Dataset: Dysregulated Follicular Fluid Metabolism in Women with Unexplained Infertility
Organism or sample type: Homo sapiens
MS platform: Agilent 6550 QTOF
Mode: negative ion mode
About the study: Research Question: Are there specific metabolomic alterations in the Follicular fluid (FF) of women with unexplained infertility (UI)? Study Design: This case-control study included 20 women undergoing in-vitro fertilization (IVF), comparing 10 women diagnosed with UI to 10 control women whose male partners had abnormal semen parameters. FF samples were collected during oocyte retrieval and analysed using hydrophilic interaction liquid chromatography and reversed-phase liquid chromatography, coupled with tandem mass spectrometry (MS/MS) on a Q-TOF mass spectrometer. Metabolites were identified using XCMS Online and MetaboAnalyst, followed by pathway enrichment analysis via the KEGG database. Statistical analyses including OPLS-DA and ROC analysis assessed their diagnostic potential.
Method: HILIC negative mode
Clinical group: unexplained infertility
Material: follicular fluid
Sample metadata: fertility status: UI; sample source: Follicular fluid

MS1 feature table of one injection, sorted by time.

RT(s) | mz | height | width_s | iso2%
1345 | 171.0199 | 5.2e2 | 21 | -
1345 | 267.8501 | 4.4e2 | 13 | -
1345 | 260.7841 | 3.6e2 | 11 | -
1345 | 263.8502 | 3.6e2 | 12 | -
1346 | 196.9394 | 7.9e2 | 8 | -
1346 | 165.8416 | 7.3e2 | 11 | -
1346 | 170.8931 | 4.9e2 | 57 | -
1348 | 182.9551 | 9.6e2 | 41 | -
1351 | 204.8255 | 5.7e2 | 65 | -
1352 | 223.8360 | 6.7e2 | 9 | -
1352 | 218.9286 | 4.2e2 | 13 | -
1355 | 152.9785 | 6.9e2 | 67 | -
1355 | 260.7874 | 4.7e2 | 12 | -
1355 | 317.8329 | 4.3e2 | 10 | -
1355 | 170.9846 | 3.7e2 | 12 | -
1356 | 248.9236 | 4.8e2 | 7 | -
1357 | 263.8480 | 4.4e2 | 9 | -
1360 | 246.9257 | 8.2e2 | 34 | -
1360 | 165.8385 | 6.5e2 | 22 | -
1360 | 187.8723 | 5.8e2 | 39 | -
1360 | 306.9389 | 5.8e2 | 20 | -
1360 | 260.9330 | 4.2e2 | 32 | -
1361 | 207.9310 | 5.2e2 | 9 | -
1361 | 222.8442 | 4.8e2 | 15 | -
1362 | 217.8520 | 6.7e2 | 29 | -
1362 | 582.1186 | 5.3e2 | 31 | -
1362 | 171.0206 | 5.1e2 | 8 | -
1362 | 121.0294 | 4.7e2 | 56 | -
1366 | 134.9877 | 6.0e2 | 6 | -
1366 | 263.8507 | 4.7e2 | 11 | -
1366 | 126.9036 | 3.9e2 | 7 | -
1367 | 154.9603 | 1.1e3 | 6 | -
1367 | 317.0998 | 5.5e2 | 15 | -
1367 | 112.9052 | 5.3e2 | 16 | -
1367 | 266.7988 | 4.2e2 | 13 | -
1367 | 200.8910 | 3.0e2 | 8 | -
1368 | 312.8834 | 4.8e2 | 9 | -
1368 | 189.8693 | 3.6e2 | 10 | -
1368 | 176.0446 | 2.7e2 | 14 | -
1369 | 170.8938 | 5.3e2 | 12 | -
1369 | 230.8491 | 4.7e2 | 17 | -
1369 | 268.7985 | 4.2e2 | 12 | -
1370 | 127.0048 | 4.1e2 | 17 | -
1370 | 267.8478 | 3.5e2 | 19 | -
1372 | 112.9829 | 5.9e2 | 7 | -
1372 | 148.9495 | 5.3e2 | 52 | -
1373 | 116.0357 | 5.6e2 | 5 | -
1373 | 258.8205 | 3.6e2 | 12 | -
1375 | 256.7662 | 6.3e2 | 11 | -
1375 | 202.8300 | 4.1e2 | 8 | -
1375 | 314.8803 | 3.9e2 | 34 | -
1376 | 134.8932 | 7.0e2 | 10 | -
1376 | 112.9027 | 3.2e2 | 9 | -
